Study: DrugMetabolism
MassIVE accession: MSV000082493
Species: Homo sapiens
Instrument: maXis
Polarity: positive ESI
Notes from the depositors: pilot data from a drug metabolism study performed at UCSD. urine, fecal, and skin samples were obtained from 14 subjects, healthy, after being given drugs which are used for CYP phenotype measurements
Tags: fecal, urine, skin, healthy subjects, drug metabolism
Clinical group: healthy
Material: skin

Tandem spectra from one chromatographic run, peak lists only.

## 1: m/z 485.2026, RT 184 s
#m/z (Th)	Int.
102.0611	0.12
111.0792	0.12
133.0813	0.31
134.1029	0.10
144.0707	0.11
166.0630	0.15
168.1041	0.16
177.1159	0.09
264.1046	0.10
277.1544	0.12
317.0850	0.48
333.0952	0.19
341.1335	0.10
367.1790	0.09
399.0558	0.12
483.2032	0.13
483.2516	0.10
485.2019	1.00

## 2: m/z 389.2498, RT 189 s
#m/z (Th)	Int.
111.0796	0.04
153.1231	0.04
171.0755	0.04
181.0860	0.04
199.1268	0.04
209.1552	0.04
211.1296	0.04
214.0753	0.03
239.1800	0.05
295.0497	0.04
299.1886	0.05
302.1362	0.04
306.1534	0.04
313.1389	0.04
337.1097	0.07
363.2431	0.04
387.1797	0.09
389.2510	1.00

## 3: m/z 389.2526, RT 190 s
#m/z (Th)	Int.
125.0921	0.05
149.1027	0.06
160.9446	0.05
180.0649	0.06
200.1058	0.07
211.1494	0.05
220.0743	0.05
231.1717	0.06
237.1881	0.05
251.1651	0.05
261.0905	0.05
273.0354	0.06
305.1060	0.05
312.0897	0.05
317.0687	0.05
351.2298	0.05
387.1649	0.09
389.2497	1.00

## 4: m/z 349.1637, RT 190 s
#m/z (Th)	Int.
123.0782	0.02
142.0642	0.02
167.0344	0.02
220.1134	0.02
223.1308	0.02
243.0763	0.02
271.1071	0.04
288.1551	0.03
314.0994	0.02
315.1436	0.02
321.1063	0.05
330.1319	0.03
333.2072	0.03
334.1246	0.03
347.1145	0.04
347.1393	0.03
347.1808	0.08
349.1642	1.00

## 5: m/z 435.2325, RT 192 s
#m/z (Th)	Int.
123.0378	0.26
143.0315	0.38
155.0002	0.27
203.1468	0.25
267.0541	0.45
275.1509	0.31
287.0899	0.28
301.0973	0.23
317.0543	0.24
321.1152	0.25
330.1277	0.26
380.1020	0.24
405.0310	0.26
410.0676	0.27
417.2117	0.23
417.2581	0.36
433.2194	1.00
433.2591	0.52

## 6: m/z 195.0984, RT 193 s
#m/z (Th)	Int.
81.0642	0.05
101.0556	0.07
105.0271	0.06
123.0766	0.07
133.1002	0.08
140.9501	0.04
141.9759	0.05
153.9475	0.04
175.1089	0.05
177.1411	0.05
192.0625	0.05
195.0980	1.00

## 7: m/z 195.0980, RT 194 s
#m/z (Th)	Int.
81.0661	0.05
95.0401	0.10
112.0436	0.05
113.0532	0.07
123.0441	0.05
135.0372	0.05
135.0816	0.06
136.9918	0.12
149.0707	0.06
154.9675	0.05
179.0500	0.07
179.0833	0.07
183.0884	0.13
184.0770	0.08
192.0569	0.09
192.1255	0.10
193.0739	0.10
195.0995	1.00

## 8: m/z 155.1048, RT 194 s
#m/z (Th)	Int.
85.0207	0.06
95.0809	0.46
96.0447	0.04
99.0784	0.04
101.0544	0.23
105.0268	0.06
109.0971	0.19
113.0561	0.04
113.9557	0.15
116.0021	0.04
118.9343	0.06
124.9992	0.04
127.1045	0.04
135.0748	0.05
137.0897	0.13
150.9668	0.04
155.1036	1.00

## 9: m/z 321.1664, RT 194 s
#m/z (Th)	Int.
95.0487	0.06
139.0345	0.06
151.1079	0.08
163.1124	0.06
164.0739	0.07
203.0729	0.23
224.1091	0.06
237.0712	0.07
245.0755	0.08
247.1706	0.06
249.0259	0.06
261.1091	0.18
277.0931	0.08
300.0741	0.06
319.1590	0.18
319.1933	0.22
319.2474	0.07
321.1672	1.00

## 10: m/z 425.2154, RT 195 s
#m/z (Th)	Int.
123.0400	0.10
181.1182	0.08
235.0784	0.09
243.0855	0.08
244.0608	0.08
263.1141	0.12
281.1371	0.08
290.1402	0.07
311.1478	0.07
322.6702	0.07
372.1208	0.10
399.0730	0.08
405.2235	0.14
407.2063	0.09
409.1393	0.11
423.1963	0.33
423.2375	0.37
425.2168	1.00

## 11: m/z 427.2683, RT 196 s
#m/z (Th)	Int.
80.0479	0.05
86.9475	0.05
99.0397	0.05
186.0504	0.05
217.0730	0.06
223.0844	0.06
254.1136	0.05
273.0722	0.05
285.0162	0.09
351.2132	0.11
357.2501	0.05
358.7424	0.06
373.1921	0.05
410.2479	0.05
425.1578	0.08
425.2099	0.29
425.2424	0.26
427.2653	1.00

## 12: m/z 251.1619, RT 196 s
#m/z (Th)	Int.
173.1321	0.05
177.1237	0.07
177.1636	0.06
191.1359	0.08
205.0838	0.09
207.0969	0.07
210.0761	0.06
231.0906	0.04
233.0690	0.05
233.1552	0.11
251.1609	1.00

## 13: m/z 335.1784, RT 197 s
#m/z (Th)	Int.
125.0545	0.04
137.0631	0.04
149.0588	0.09
178.0859	0.03
205.1519	0.03
213.1041	0.04
221.0552	0.04
235.0894	0.04
236.1140	0.03
241.1187	0.04
248.0123	0.03
273.1100	0.05
279.1509	0.03
280.2293	0.03
298.2726	0.03
333.1689	0.12
333.2019	0.07
335.1813	1.00

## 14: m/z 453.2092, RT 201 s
#m/z (Th)	Int.
225.1069	0.02
251.1271	0.02
261.1099	0.02
285.0205	0.02
291.1569	0.03
309.1677	0.02
335.1825	0.15
336.1866	0.03
337.1911	0.02
377.2040	0.02
393.2249	0.08
394.2262	0.02
433.2578	0.03
435.2479	0.02
450.2176	0.02
450.2560	0.04
451.2665	0.77
453.2105	1.00

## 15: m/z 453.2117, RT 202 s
#m/z (Th)	Int.
105.0292	0.06
107.0816	0.05
143.1246	0.04
209.1137	0.06
231.1160	0.05
261.1045	0.06
285.0386	0.06
285.1238	0.05
309.1662	0.12
333.1941	0.06
335.1706	0.10
347.1847	0.05
370.7345	0.06
407.2689	0.04
433.2412	0.05
450.2548	0.07
451.2692	0.57
453.2108	1.00

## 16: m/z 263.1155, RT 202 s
#m/z (Th)	Int.
105.0294	0.02
261.1097	1.00
263.1177	0.28

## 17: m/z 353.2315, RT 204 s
#m/z (Th)	Int.
127.1098	0.02
141.0859	0.02
173.1300	0.02
194.1068	0.02
213.9890	0.02
247.1040	0.02
294.1226	0.02
315.1779	0.02
317.0497	0.02
317.1760	0.02
333.2046	0.03
337.1577	0.03
337.2115	0.02
351.1650	0.05
351.2144	0.12
351.2577	0.02
351.3122	0.02
353.2305	1.00

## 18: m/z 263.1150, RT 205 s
#m/z (Th)	Int.
253.0198	0.02
261.1093	1.00
263.1164	0.32

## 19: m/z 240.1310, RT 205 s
#m/z (Th)	Int.
105.0299	0.26
106.0336	0.02
117.0885	0.12
123.0415	0.02
163.0738	1.00
164.0762	0.09

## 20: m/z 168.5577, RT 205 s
#m/z (Th)	Int.
97.0231	0.11
105.0294	1.00
109.0236	0.06
117.0809	0.07
131.0000	0.06
133.0148	0.07
137.0957	0.07
137.1590	0.06
141.0329	0.06
146.9973	0.08
155.0397	0.07
157.0327	0.13
157.0502	0.48
161.9447	0.06
164.9887	0.09
166.0358	0.10
166.0574	0.35
167.0225	0.14

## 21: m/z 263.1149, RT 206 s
#m/z (Th)	Int.
105.0279	0.03
139.0714	0.02
261.1091	1.00
263.1169	0.29

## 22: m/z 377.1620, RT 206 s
#m/z (Th)	Int.
197.0827	0.07
206.0886	0.05
258.1011	1.00
259.1044	0.08
295.0832	0.04
375.1895	0.04

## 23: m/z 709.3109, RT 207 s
#m/z (Th)	Int.
123.0796	0.11
137.0577	0.12
149.0918	0.19
168.1056	0.11
291.1677	0.17
304.0543	0.11
329.0883	0.12
333.2054	0.13
365.1354	0.18
407.1280	0.12
469.1631	0.21
471.1892	1.00
472.1851	0.12
527.2786	0.11
544.1586	0.11
662.6740	0.11
671.3980	0.11
675.3211	0.11

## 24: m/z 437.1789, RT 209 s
#m/z (Th)	Int.
121.0641	0.04
162.0880	0.04
178.9997	0.04
227.1255	0.08
235.1361	0.11
236.1280	0.06
247.1511	0.05
251.1825	0.04
309.0257	0.04
317.1425	0.08
377.1568	0.43
385.2722	0.05
417.2259	0.04
423.1259	0.05
435.1629	0.38
435.2440	0.25
435.2754	0.22
437.1815	1.00

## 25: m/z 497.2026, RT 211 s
#m/z (Th)	Int.
95.0828	0.11
169.0468	0.08
175.1092	0.12
191.0869	0.06
235.1202	0.07
239.1303	0.07
243.1348	0.05
261.1120	0.30
293.1502	0.05
303.0307	0.07
339.2707	0.08
377.1702	0.07
437.1810	0.19
494.3097	0.05
495.1880	0.19
495.2453	0.08
495.2889	0.06
497.2048	1.00

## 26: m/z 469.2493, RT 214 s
#m/z (Th)	Int.
133.0582	0.26
177.1252	0.24
194.1186	0.28
198.1106	0.26
207.0611	0.36
215.1044	0.24
243.0515	0.27
261.1044	0.60
289.1326	0.27
293.1187	0.23
334.1909	0.26
345.0555	0.23
347.1629	0.22
363.0003	0.23
374.3912	0.32
414.9876	0.24
467.2233	0.45
467.2643	1.00

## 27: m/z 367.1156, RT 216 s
#m/z (Th)	Int.
107.0823	0.05
173.0949	0.05
181.1322	0.06
191.1090	0.05
205.0913	0.08
205.1175	0.07
211.0921	0.05
218.0070	0.04
221.1115	0.04
236.0786	0.05
259.0394	0.05
265.0784	0.08
295.1623	0.04
338.1592	0.04
365.1374	1.00
365.1891	0.13
365.2268	0.15
367.1142	0.50

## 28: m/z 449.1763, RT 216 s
#m/z (Th)	Int.
133.0629	0.13
134.0678	0.03
139.1089	0.04
227.1306	0.09
241.1433	0.18
245.1393	0.08
259.1563	0.05
286.1373	0.04
297.1369	0.04
314.1100	0.03
333.0942	0.08
411.2466	0.08
412.2501	0.04
429.2491	0.10
430.2874	0.03
447.2368	0.09
447.2788	0.07
449.1791	1.00

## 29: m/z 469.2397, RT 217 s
#m/z (Th)	Int.
123.0774	0.08
135.0415	0.09
135.1140	0.11
149.0655	0.09
233.0751	0.12
261.1122	0.17
279.0555	0.09
291.1896	0.08
320.1702	0.08
349.6623	0.10
357.1908	0.09
451.2647	0.09
452.2404	0.10
453.1052	0.11
460.2641	0.08
466.2542	0.11
467.2736	0.21
469.2452	1.00

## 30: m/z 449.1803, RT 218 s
#m/z (Th)	Int.
133.0587	0.03
173.0965	0.01
193.1207	0.02
227.1276	0.02
243.0771	0.02
259.1557	0.02
263.2502	0.01
277.1380	0.02
296.1150	0.02
333.0993	0.04
339.1380	0.02
351.2189	0.01
411.2323	0.02
429.2422	0.02
446.2151	0.01
447.2368	0.06
447.2755	0.03
449.1774	1.00

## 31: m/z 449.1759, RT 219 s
#m/z (Th)	Int.
89.0554	0.25
105.0292	0.08
149.0223	0.48
149.0570	0.79
150.0242	0.07
150.0593	0.15
165.0939	0.05
193.0873	0.27
193.1200	0.07
304.1453	0.05
320.1095	0.05
341.0954	0.06
342.1114	0.05
393.0856	0.06
447.2018	0.07
447.2358	0.08
447.2670	0.10
449.1792	1.00

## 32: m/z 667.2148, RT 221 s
#m/z (Th)	Int.
81.0646	0.04
133.0503	0.04
197.0383	0.04
289.1842	0.04
329.1676	0.04
337.1045	0.72
338.1047	0.12
353.0991	1.00
354.1032	0.17
355.1015	0.06
429.1963	0.04
451.0807	0.04
518.6091	0.06
538.1019	0.05
664.3566	0.06
665.3110	0.04
665.3647	0.10
665.4455	0.13

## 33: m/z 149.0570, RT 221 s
#m/z (Th)	Int.
105.0272	0.24
105.1010	0.03
125.0333	0.05
131.9278	0.04
135.0396	0.04
149.0573	1.00

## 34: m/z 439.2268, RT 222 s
#m/z (Th)	Int.
109.0975	0.12
135.1163	0.07
213.1536	0.07
253.1659	0.07
261.0484	0.09
266.1212	0.07
285.0204	0.09
291.2012	0.08
294.1146	0.11
312.1243	0.15
332.1878	0.08
341.1637	0.08
363.2100	0.08
423.1276	0.12
436.2774	0.14
437.2541	0.10
437.2897	0.17
439.2296	1.00

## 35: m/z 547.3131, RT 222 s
#m/z (Th)	Int.
227.1271	0.28
233.0784	0.13
261.1035	0.17
262.1266	0.20
301.1771	0.11
337.1088	1.00
338.1125	0.12
355.2094	0.21
355.2762	0.10
373.2207	0.14
401.2112	0.12
418.8707	0.12
511.2845	0.17
529.2993	0.21
544.3028	0.18
545.2368	0.10
545.2762	0.09
545.3378	0.27

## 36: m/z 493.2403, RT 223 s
#m/z (Th)	Int.
123.0346	0.03
169.1170	0.04
191.1956	0.03
254.1157	0.04
307.1951	0.04
308.1573	0.03
313.1121	0.04
347.0766	0.04
393.0779	0.03
420.2386	0.03
473.2375	0.03
473.3781	0.03
475.2906	0.03
477.1967	0.03
490.3556	0.04
491.2656	0.09
491.2976	0.06
493.2407	1.00

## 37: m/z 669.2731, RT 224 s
#m/z (Th)	Int.
169.0988	0.03
227.1434	0.09
335.2220	0.02
337.1037	0.49
338.1093	0.10
353.1006	0.45
354.1072	0.09
369.0995	0.02
429.1941	0.05
489.2075	0.02
549.2374	0.03
609.2501	0.22
610.2643	0.05
611.2595	0.02
666.4412	0.03
667.2922	0.05
667.3256	0.05
669.2730	1.00

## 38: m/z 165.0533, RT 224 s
#m/z (Th)	Int.
97.9855	0.07
105.0300	0.08
121.0210	0.06
123.9443	0.08
165.0539	1.00

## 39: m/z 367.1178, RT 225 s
#m/z (Th)	Int.
105.0274	0.03
125.1311	0.03
134.9231	0.05
149.0595	0.03
188.0568	0.04
233.0799	0.17
255.0645	0.04
292.1742	0.05
293.6915	0.04
298.0781	0.05
309.0708	0.04
314.1610	0.06
329.0197	0.04
333.2082	0.03
349.1985	0.04
365.1347	1.00
365.1970	0.13
367.1185	0.27

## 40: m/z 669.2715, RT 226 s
#m/z (Th)	Int.
227.1339	0.02
274.2677	0.03
337.1076	0.03
353.1068	0.02
354.0983	0.03
357.2297	0.03
410.1691	0.02
431.2312	0.02
489.2058	0.03
549.2393	0.08
609.2545	0.13
609.3063	0.03
610.2479	0.05
611.2561	0.02
667.2698	0.03
667.3708	0.02
667.4485	0.03
669.2726	1.00

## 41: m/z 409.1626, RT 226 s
#m/z (Th)	Int.
125.1366	0.04
162.0643	0.04
162.1270	0.04
172.9813	0.04
249.0624	0.03
249.1099	0.05
257.0442	0.05
273.1447	0.06
275.2026	0.05
277.0889	0.04
287.1328	0.04
315.1711	0.04
315.6696	0.04
324.1038	0.04
333.1712	0.05
407.2022	0.06
407.2418	0.13
409.1631	1.00

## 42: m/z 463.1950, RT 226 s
#m/z (Th)	Int.
122.0409	0.02
123.1211	0.02
165.1284	0.02
178.1248	0.02
182.9495	0.02
197.1154	0.02
233.0810	0.02
250.1440	0.03
262.1750	0.03
347.1124	0.03
378.3319	0.02
399.0157	0.02
460.2473	0.02
461.1695	0.02
461.2117	0.05
461.2507	0.07
461.2937	0.04
463.1940	1.00

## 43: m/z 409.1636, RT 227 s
#m/z (Th)	Int.
141.1282	0.09
145.0953	0.09
161.1319	0.09
175.1141	0.11
205.1122	0.12
227.0609	0.14
231.0529	0.09
243.0973	0.10
293.0941	0.09
322.1732	0.09
331.2182	0.09
332.1496	0.12
371.1708	0.11
373.2426	0.13
386.0142	0.12
407.1998	0.14
407.2411	0.20
409.1664	1.00

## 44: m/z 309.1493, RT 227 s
#m/z (Th)	Int.
107.0449	0.12
109.0988	0.11
131.0007	0.10
137.0701	0.19
149.0602	0.11
153.0514	0.17
154.0972	0.10
157.0622	0.10
161.0588	0.14
163.1054	0.11
171.0865	0.16
201.0865	0.14
207.0779	0.17
209.1139	0.11
235.0661	0.12
242.1226	0.11
267.0977	0.13
309.1519	1.00

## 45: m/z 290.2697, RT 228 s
#m/z (Th)	Int.
95.0482	0.10
97.0978	0.07
105.0281	0.12
111.0335	0.07
125.0930	0.07
137.0700	0.08
139.1087	0.07
169.0872	0.08
182.0902	0.08
219.1403	0.08
223.1299	0.08
231.1326	0.08
242.2517	0.35
245.2125	0.10
253.0130	0.07
269.0916	0.08
288.2910	0.07
290.2733	1.00

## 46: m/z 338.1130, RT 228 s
#m/z (Th)	Int.
105.0373	0.06
111.0503	0.06
121.0993	0.06
135.0797	0.05
174.9973	0.05
180.0709	0.05
186.0717	0.06
227.1727	0.05
261.0445	0.05
293.2041	0.07
319.1274	0.05
320.0462	0.05
320.2249	0.05
323.1834	0.08
336.1850	0.11
336.2261	0.17
336.2594	0.05
338.1103	1.00

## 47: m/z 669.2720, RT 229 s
#m/z (Th)	Int.
167.0954	0.04
228.1491	0.04
253.1631	0.09
287.1649	0.14
315.1803	0.05
337.1052	0.06
353.2085	0.07
369.1668	0.05
371.2080	0.08
549.2289	0.06
550.2523	0.04
609.1940	0.05
609.2419	0.12
610.2567	0.09
667.2520	0.07
667.3116	0.07
667.3700	0.08
669.2742	1.00

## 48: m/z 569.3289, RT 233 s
#m/z (Th)	Int.
261.1086	0.12
337.1109	0.08
355.2184	0.06
378.2333	0.06
381.2282	0.09
385.2122	0.08
397.2196	0.09
398.3375	0.06
405.1962	0.07
495.6906	0.07
523.1824	0.06
549.3244	0.09
553.3294	0.08
566.2795	0.08
566.3339	0.09
567.2727	0.11
567.3513	0.29
569.3289	1.00

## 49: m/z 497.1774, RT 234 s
#m/z (Th)	Int.
99.0351	0.12
135.0742	0.10
142.0838	0.10
173.0911	0.09
227.0580	0.13
259.0936	0.10
275.2050	0.10
291.1590	0.10
300.1044	0.10
369.1737	0.13
443.3115	0.10
449.2008	0.09
473.3917	0.09
491.1189	0.10
494.2381	0.11
495.1914	0.10
495.2601	0.20
497.1824	1.00

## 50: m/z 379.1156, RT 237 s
#m/z (Th)	Int.
99.0378	0.15
136.0847	0.10
151.1126	0.07
179.0977	0.07
211.1666	0.07
221.1159	0.08
224.1486	0.08
229.1633	0.08
241.0267	0.07
247.1309	0.09
266.1366	0.08
277.1429	0.08
279.8636	0.08
305.1755	0.08
339.0173	0.10
340.1132	0.07
377.2339	0.12
379.1190	1.00

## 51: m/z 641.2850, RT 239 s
#m/z (Th)	Int.
227.1303	0.13
228.1289	0.05
245.0703	0.09
264.1867	0.04
267.1226	0.04
401.2191	0.07
415.1677	0.05
447.4647	0.04
453.1765	0.30
454.1755	0.06
456.1658	0.05
471.1905	0.10
472.2007	0.04
593.1858	0.04
593.3206	0.04
608.2243	0.04
639.3348	0.08
641.2844	1.00

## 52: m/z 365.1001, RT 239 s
#m/z (Th)	Int.
139.0318	0.02
179.1826	0.02
180.9799	0.04
181.0840	0.02
201.1500	0.02
211.1088	0.02
247.0978	0.02
259.0869	0.02
285.0589	0.02
293.1192	0.02
293.2240	0.02
305.1353	0.02
321.2487	0.02
346.1671	0.02
347.2585	0.02
363.2076	0.03
363.2607	0.03
365.1013	1.00

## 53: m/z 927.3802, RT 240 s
#m/z (Th)	Int.
305.1874	0.03
347.1981	0.02
355.1757	0.02
365.2094	0.02
370.1578	0.02
425.2458	0.02
477.1726	0.02
519.3154	0.02
627.2817	0.03
687.3069	0.04
747.3015	0.02
748.3364	0.02
807.3380	0.04
808.3462	0.03
867.3626	0.17
868.3640	0.09
869.3675	0.05
927.3828	1.00

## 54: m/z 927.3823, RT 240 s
#m/z (Th)	Int.
305.1892	0.02
365.2159	0.01
425.2293	0.01
437.1924	0.01
447.2239	0.01
597.3155	0.01
687.2953	0.01
747.3488	0.01
807.3389	0.04
808.3389	0.01
815.5110	0.01
867.3570	0.11
868.3639	0.06
869.3649	0.02
905.5542	0.01
925.3843	0.01
925.4453	0.02
927.3823	1.00

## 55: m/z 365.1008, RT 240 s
#m/z (Th)	Int.
134.9766	0.13
159.1248	0.08
162.9793	0.09
180.9896	0.30
193.1248	0.05
199.0069	0.08
211.0960	0.06
223.1131	0.08
227.1112	0.06
236.1038	0.06
243.0982	0.13
283.1210	0.06
293.1981	0.05
339.8679	0.06
340.1906	0.06
363.2084	0.11
363.2459	0.09
365.1011	1.00

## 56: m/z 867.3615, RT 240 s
#m/z (Th)	Int.
83.0455	0.05
177.0560	0.05
223.1678	0.05
305.1812	0.05
365.2107	0.05
431.0719	0.06
437.2006	0.09
453.1414	0.07
453.1996	0.06
609.2308	0.05
748.3347	0.05
807.3318	0.21
808.3375	0.12
824.5372	0.05
863.4561	0.07
865.4410	0.07
865.5037	0.05
867.3608	1.00

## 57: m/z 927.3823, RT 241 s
#m/z (Th)	Int.
166.0752	0.01
263.1737	0.02
305.1968	0.02
365.2078	0.01
425.2314	0.03
627.2750	0.02
687.2940	0.02
747.3308	0.04
807.3306	0.08
808.3321	0.04
809.3578	0.02
867.3608	0.09
867.5309	0.01
868.3613	0.05
869.3695	0.02
870.3723	0.01
925.4017	0.02
927.3802	1.00

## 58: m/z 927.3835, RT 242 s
#m/z (Th)	Int.
165.0753	0.02
177.0978	0.02
193.0982	0.02
206.1049	0.02
426.2461	0.02
437.1952	0.03
568.2806	0.01
576.5798	0.01
627.2816	0.02
747.3034	0.03
807.3547	0.06
808.3459	0.04
834.5832	0.02
867.3644	0.18
868.3637	0.05
869.3716	0.03
925.4878	0.01
927.3812	1.00

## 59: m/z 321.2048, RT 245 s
#m/z (Th)	Int.
89.0209	0.07
105.0629	0.09
121.0622	0.10
123.0714	0.06
135.1035	0.07
175.0724	0.08
179.0600	0.08
218.0487	0.06
218.1374	0.07
225.0912	0.09
277.1367	0.07
279.1220	0.07
296.2603	0.10
299.1260	0.08
301.2115	0.17
301.2982	0.07
309.1592	0.07
321.2066	1.00

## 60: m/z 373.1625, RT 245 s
#m/z (Th)	Int.
95.0492	0.07
121.0984	0.08
155.1049	0.13
180.0730	0.08
185.0879	0.08
213.0891	0.07
215.0965	0.07
219.2057	0.07
226.0744	0.08
251.1562	0.10
278.2053	0.08
319.1615	0.08
328.0062	0.08
351.0879	0.09
357.2235	0.08
370.0152	0.08
371.2760	0.07
373.1637	1.00

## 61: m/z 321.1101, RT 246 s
#m/z (Th)	Int.
85.0985	0.03
101.0553	0.04
113.0609	0.05
123.1143	0.06
150.1276	0.04
167.0991	0.04
190.1274	0.04
209.0800	0.03
215.0204	0.03
219.0824	0.04
219.8704	0.03
228.1018	0.05
247.0843	0.05
263.2235	0.05
284.1380	0.04
313.7399	0.04
319.1953	0.04
321.1096	1.00

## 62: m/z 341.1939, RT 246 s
#m/z (Th)	Int.
83.0817	0.06
99.0779	0.05
121.0609	0.04
121.1089	0.04
151.0744	0.05
163.0726	0.18
179.0835	0.04
240.2267	0.04
255.1102	0.04
263.2010	0.05
285.1291	0.13
287.1439	0.05
299.1366	0.05
301.0723	0.04
339.1206	0.07
339.2500	0.25
339.3427	0.04
341.1934	1.00

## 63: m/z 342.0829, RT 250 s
#m/z (Th)	Int.
105.0300	0.91
106.0331	0.08
149.0577	1.00
150.0608	0.12
163.0750	0.04
182.9736	0.07
200.9819	0.04
212.9857	0.05
220.9876	0.07
239.0010	0.16
265.0140	0.21
267.0168	0.07
281.0322	0.05
283.0262	0.88
284.0273	0.11
285.0258	0.12
340.1136	0.09
342.0827	0.09

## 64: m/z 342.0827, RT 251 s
#m/z (Th)	Int.
105.0299	0.98
106.0338	0.06
149.0580	1.00
150.0615	0.12
163.0741	0.05
194.9774	0.04
200.9828	0.03
212.9823	0.03
220.9876	0.07
238.9989	0.12
265.0144	0.23
267.0154	0.13
281.0313	0.08
283.0267	0.79
284.0302	0.11
285.0299	0.13
340.1165	0.08
342.0827	0.18

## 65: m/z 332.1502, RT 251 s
#m/z (Th)	Int.
105.0292	0.06
149.0577	1.00
150.0615	0.10
197.0115	0.02

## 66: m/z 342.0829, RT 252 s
#m/z (Th)	Int.
105.0298	1.00
106.0341	0.10
149.0576	0.87
150.0610	0.14
163.0748	0.14
182.9743	0.04
220.9910	0.08
238.9986	0.20
263.0213	0.05
265.0121	0.16
267.0154	0.09
281.0325	0.05
283.0259	0.83
284.0291	0.10
285.0286	0.16
339.1068	0.04
340.1141	0.05
342.0854	0.13

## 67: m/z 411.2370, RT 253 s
#m/z (Th)	Int.
128.1044	0.07
151.0690	0.07
179.1452	0.07
182.9745	0.07
201.0868	0.07
253.1854	0.07
261.2216	0.07
265.0160	0.07
275.2095	0.11
281.1402	0.08
312.1616	0.07
327.1203	0.12
336.2591	0.11
339.2382	0.07
353.3201	0.07
376.2557	0.08
393.2784	0.07
411.2360	1.00

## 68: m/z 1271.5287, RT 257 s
#m/z (Th)	Int.
183.1264	0.01
286.1749	0.01
470.1513	0.01
589.3148	0.01
647.2783	0.01
747.3467	0.01
1091.4784	0.01
1151.3873	0.01
1151.4841	0.03
1152.4932	0.01
1153.5360	0.01
1154.4376	0.01
1211.5123	0.05
1212.5164	0.05
1213.5117	0.02
1234.5654	0.01
1267.5908	0.01
1271.5276	1.00

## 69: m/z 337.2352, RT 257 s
#m/z (Th)	Int.
335.2198	0.23
337.2365	1.00

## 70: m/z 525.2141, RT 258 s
#m/z (Th)	Int.
133.0856	0.03
163.1087	0.03
167.0683	0.03
207.0915	0.03
261.1122	0.08
279.1714	0.04
285.2366	0.04
287.0982	0.04
305.1030	0.14
371.2500	0.04
403.1735	0.04
408.1744	0.04
409.1260	0.15
410.1280	0.06
469.3220	0.05
522.3302	0.03
523.3629	0.03
525.2126	1.00

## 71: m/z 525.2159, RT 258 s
#m/z (Th)	Int.
139.0417	0.04
151.0741	0.04
157.0820	0.07
235.0009	0.04
251.1267	0.05
261.1241	0.04
288.1388	0.04
305.1033	0.06
319.2288	0.05
323.2010	0.03
409.1273	0.08
410.1255	0.06
419.1571	0.04
420.2401	0.03
490.6829	0.03
522.3150	0.05
523.3165	0.08
525.2095	1.00

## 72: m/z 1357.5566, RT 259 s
#m/z (Th)	Int.
304.1900	0.01
499.4673	0.01
549.3602	0.01
819.3871	0.01
856.4423	0.01
930.4748	0.01
1118.4895	0.02
1177.4777	0.02
1237.5275	0.03
1238.5338	0.02
1297.5129	0.05
1297.5509	0.05
1298.4899	0.01
1298.5466	0.03
1299.5520	0.03
1317.0751	0.01
1354.6497	0.01
1357.5636	1.00

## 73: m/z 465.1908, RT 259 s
#m/z (Th)	Int.
139.1078	0.14
157.0910	0.15
178.9759	0.09
213.0470	0.11
240.1341	0.09
255.1628	0.09
275.0494	0.11
290.2624	0.09
325.1179	0.10
341.1896	0.11
347.0966	0.09
347.1963	0.15
367.2388	0.09
412.2951	0.09
419.3096	0.12
463.2612	0.21
463.2967	0.19
465.1907	1.00

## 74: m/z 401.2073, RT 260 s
#m/z (Th)	Int.
115.9608	0.05
148.9600	0.03
159.1187	0.03
185.0816	0.03
282.2816	0.04
296.1701	0.03
310.8915	0.03
317.9848	0.03
343.6852	0.04
344.3836	0.03
345.1442	0.11
358.0976	0.03
372.9313	0.03
383.4071	0.03
385.2533	0.05
399.1410	0.03
399.2010	0.04
401.2055	1.00
